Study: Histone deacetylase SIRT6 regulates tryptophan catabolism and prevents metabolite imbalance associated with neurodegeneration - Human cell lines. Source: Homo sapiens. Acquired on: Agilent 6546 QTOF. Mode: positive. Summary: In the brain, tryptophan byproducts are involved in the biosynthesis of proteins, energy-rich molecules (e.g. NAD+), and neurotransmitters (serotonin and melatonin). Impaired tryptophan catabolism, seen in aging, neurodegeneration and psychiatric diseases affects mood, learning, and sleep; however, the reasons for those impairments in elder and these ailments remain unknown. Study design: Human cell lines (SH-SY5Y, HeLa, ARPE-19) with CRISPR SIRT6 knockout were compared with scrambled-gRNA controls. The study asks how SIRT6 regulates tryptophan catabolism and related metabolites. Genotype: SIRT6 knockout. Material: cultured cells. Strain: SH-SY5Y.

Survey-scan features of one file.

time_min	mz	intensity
1.88	84.044	7.7e4
1.88	410.003	7.6e4
1.88	601.042	7.2e4
1.88	189.987	6.8e4
1.88	291.927	6.8e4
1.88	247.946	5.9e4
1.88	746.954	5.3e4
1.88	264.045	5.2e4
1.88	875.996	4.9e4
1.88	645.006	4.5e4
1.88	854.012	4.5e4
1.88	242.063	4.5e4
1.88	561.028	4.5e4
1.88	247.016	4.1e4
1.88	349.886	3.7e4
1.88	347.889	3.4e4
1.88	332.094	2.9e4
1.88	250.919	2.6e4
1.88	804.912	2.3e4
1.88	90.055	2.3e4
1.88	194.048	2.2e4
1.88	101.059	2.2e4
1.88	150.977	2.1e4
1.88	960.962	1.9e4
1.88	269.110	1.7e4
1.88	740.946	1.6e4
1.91	360.032	1.4e5
1.91	495.082	1.0e5
1.91	517.064	8.7e4
1.91	895.016	8.4e4
1.91	539.046	7.7e4
1.91	382.014	6.4e4
1.91	493.981	6.2e4
1.91	916.998	6.1e4
1.91	978.994	5.0e4
1.91	403.996	4.0e4
1.91	837.031	3.7e4
1.91	194.958	3.3e4
1.91	938.979	3.2e4
1.91	439.155	3.1e4
